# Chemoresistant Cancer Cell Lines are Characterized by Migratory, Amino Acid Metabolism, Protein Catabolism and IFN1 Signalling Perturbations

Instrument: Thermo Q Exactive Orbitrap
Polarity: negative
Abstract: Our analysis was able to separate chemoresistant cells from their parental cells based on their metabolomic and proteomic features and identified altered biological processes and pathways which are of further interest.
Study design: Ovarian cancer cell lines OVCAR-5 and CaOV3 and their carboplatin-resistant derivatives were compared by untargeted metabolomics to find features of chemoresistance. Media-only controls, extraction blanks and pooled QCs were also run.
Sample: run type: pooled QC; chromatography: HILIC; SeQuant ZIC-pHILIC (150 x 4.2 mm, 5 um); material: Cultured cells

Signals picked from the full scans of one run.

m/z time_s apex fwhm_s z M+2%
201.149 944 9.1e6 590 1 -
219.981 944 5.0e6 9 - -
802.740 945 3.7e6 30 - -
100.985 945 6.7e7 5 - -
336.895 946 8.2e6 34 - -
568.831 946 6.4e6 32 - -
590.813 947 6.5e6 32 - -
515.849 947 5.1e6 31 - -
335.899 947 4.0e6 43 - -
420.878 947 3.5e6 30 - -
718.759 948 1.2e7 31 - -
100.985 949 6.8e7 4 - -
506.831 949 4.1e7 34 1 -
824.723 949 2.7e7 32 - -
930.688 949 1.4e7 30 - -
546.821 949 1.3e7 34 - -
104.035 949 1.1e7 11 1 -
205.965 949 4.1e6 26 - -
665.777 951 7.5e6 29 - -
440.859 952 3.2e7 37 - -
389.876 952 1.1e7 31 - -
1014.669 952 5.9e6 30 - -
738.757 952 4.8e6 29 - -
400.867 953 1.4e8 34 1 -
347.885 953 6.8e7 34 - -
367.881 953 4.9e7 32 - -
484.849 953 2.7e7 35 - -
579.812 953 7.4e6 28 - -
401.369 953 5.5e6 30 - -
771.740 953 3.9e6 29 - -
537.831 953 3.9e6 30 - -
294.903 954 1.3e8 46 1 2
188.939 954 1.2e8 54 1 -
334.895 954 1.0e8 45 - -
140.978 954 1.3e7 59 - -
314.899 954 7.2e6 31 - -
228.931 955 1.6e8 52 - -
144.975 955 6.3e7 53 - -
612.795 955 4.2e7 34 1 -
348.387 955 6.3e6 33 - -
908.706 955 5.5e6 31 - -
145.983 955 5.4e6 58 - -
166.957 955 4.2e7 61 - -
206.949 955 4.1e7 54 - -
312.914 955 3.6e7 47 - -
89.024 955 2.2e7 7 - -
378.885 955 2.1e7 36 - -
356.903 955 1.5e7 47 - -
440.886 955 1.3e7 42 - -
462.867 955 9.6e6 34 - -
431.867 955 7.8e6 30 - -
473.858 955 5.5e6 31 - -
100.985 956 7.1e7 9 1 1
526.838 956 6.3e6 29 - -
268.924 957 1.6e7 49 - -
453.849 957 5.5e6 32 - -
250.939 957 4.0e6 54 - -
162.960 958 9.1e7 54 - -
559.813 958 8.8e6 30 1 -
368.383 958 4.9e6 31 - -
685.776 959 6.3e6 29 - -
632.794 959 4.9e6 28 - -
228.955 959 4.0e6 58 - -
122.967 960 4.8e7 60 - -
654.786 960 5.0e6 30 - -
229.935 960 4.2e6 52 - -
100.985 963 6.9e7 7 - -
184.968 964 4.6e7 60 - -
89.024 964 2.0e7 13 - -
272.921 965 2.5e7 52 1 -
96.969 970 6.0e6 4 - -
670.753 972 5.1e6 15 - -
96.969 973 1.2e7 4 - -
376.864 973 9.4e6 15 1 -
323.882 973 6.9e6 16 1 -
330.879 974 1.2e7 15 1 -
418.855 974 5.4e6 15 - -
304.900 974 3.8e6 16 - -
542.807 974 3.7e6 14 - -
180.952 974 3.6e6 20 - -
224.915 974 2.1e7 16 1 -
158.944 974 1.6e7 16 - -
370.872 974 1.5e7 15 1 6
436.843 974 1.5e7 15 1 -
264.908 974 1.4e7 18 - -
564.789 974 5.5e6 14 - -
396.858 974 4.5e6 13 - -
118.951 974 4.1e6 20 - -
348.888 974 4.0e6 45 - -
458.825 974 3.8e6 14 - -
352.861 974 3.8e6 15 - -
308.898 974 3.7e6 15 - -
520.825 975 4.6e6 15 - -
145.014 980 9.6e6 11 1 -
154.996 997 4.6e6 11 1 -
133.014 999 1.7e8 11 1 1
115.003 1000 1.1e7 19 - -
587.028 1000 3.7e6 15 1 -
565.046 1001 6.6e6 16 1 -
214.832 1004 6.7e6 179 - -
221.800 1008 1.2e7 206 - -
225.795 1008 1.0e7 211 - -
212.834 1008 5.2e6 206 1 -
221.060 1015 6.3e6 13 - -
223.798 1029 1.9e7 205 - -
285.072 1029 4.0e6 13 1 -
303.083 1030 2.6e7 12 1 2
151.038 1030 3.7e6 12 2 -
96.969 1031 3.6e6 7 - -
130.087 1034 5.8e6 328 - -
179.056 1036 5.0e7 14 1 1
89.024 1037 1.6e7 176 - -
611.143 1039 1.6e7 14 1 13
305.068 1039 6.0e6 14 2 -
162.960 1056 9.5e6 4 - -
188.939 1056 8.0e6 4 - -
312.730 1056 5.4e6 185 1 -
314.728 1072 3.9e6 191 - -
220.887 1085 3.9e6 67 - -
95.985 1094 6.2e6 75 - -
139.975 1095 1.2e7 81 - -
116.959 1097 3.4e7 82 - -
260.905 1098 6.4e6 55 - -
154.915 1098 5.9e6 57 - -
336.817 1099 6.9e6 44 1 33
236.861 1100 2.4e7 47 - -
436.773 1101 4.1e6 42 - -
398.817 1101 3.9e6 42 - -
238.859 1101 5.2e6 48 1 -
298.861 1102 6.3e6 46 - -
160.949 1105 3.8e7 80 - -
216.915 1105 3.6e6 51 1 -
198.905 1107 1.2e7 56 1 16
228.975 1123 4.0e6 15 1 9
191.019 1124 4.5e7 16 1 2
96.960 1125 1.3e7 5 - -
173.009 1128 1.1e7 11 1 1
272.827 1128 3.9e6 13 - -
96.960 1129 1.8e7 8 - -
134.916 1129 1.4e7 11 - -
190.882 1130 6.1e6 12 - -
205.832 1131 3.1e7 228 - -
203.834 1131 2.5e7 229 1 -
207.830 1131 1.2e7 224 1 -
114.901 1131 6.6e6 164 - -
292.767 1143 8.6e6 193 - -
116.899 1148 4.7e6 165 - -
294.764 1151 1.4e7 190 1 62
232.763 1162 6.1e6 71 - -
234.761 1162 4.4e6 60 - -
230.766 1162 3.6e6 59 - -
579.026 1179 4.4e6 12 1 6
89.024 1195 1.2e7 254 - -
191.019 1212 1.8e7 10 1 2
320.061 1213 1.1e8 7 1 3
302.051 1213 1.5e7 7 1 3
159.527 1213 8.6e6 7 2 -
641.130 1213 6.2e6 6 1 8
145.098 1311 2.0e7 13 1 -
173.104 1388 3.4e7 23 1 -
89.024 1446 7.3e6 118 - -
89.024 1566 5.8e6 71 - -
134.865 1618 5.7e6 8 - -
223.798 1619 4.6e6 8 - -
212.834 1620 7.6e6 7 1 -
123.902 1620 6.7e6 8 1 70
170.833 1620 5.5e6 6 - -
312.730 1620 4.7e6 6 1 76
172.830 1620 4.2e6 6 - -
214.832 1621 9.1e6 7 - -
303.765 1621 4.2e6 8 - -
216.830 1621 3.7e6 7 1 12
94.980 1625 3.5e7 6 1 4
96.969 1627 8.7e6 14 - -
166.054 1628 1.2e7 45 - -
306.076 1628 6.1e6 14 - -
89.024 1634 5.0e6 10 - -
114.936 1635 2.5e7 23 1 52
203.868 1636 1.4e7 23 1 88
199.170 1637 2.1e7 15 1 1
294.799 1637 5.4e6 24 1 44
292.801 1637 4.3e6 23 1 -
514.329 1638 1.8e7 34 1 5
283.264 1643 7.5e6 35 - -
255.232 1644 3.1e7 37 - -
225.160 1646 5.1e7 35 1 -
452.331 1647 1.0e7 37 - -
487.305 1648 3.6e6 24 1 -
89.024 1649 4.3e6 14 - -
678.498 1650 6.1e6 36 - -
739.496 1653 2.7e7 37 1 11
677.495 1653 1.5e7 36 - -
513.328 1654 4.1e7 37 - -
256.236 1654 5.7e6 35 - -
265.147 1654 4.5e6 34 1 6
227.201 1655 4.2e7 34 1 1
451.328 1655 3.7e7 37 - -
241.217 1655 4.4e6 34 1 -
89.024 1657 3.6e6 11 - -
134.865 1668 6.3e6 17 - -
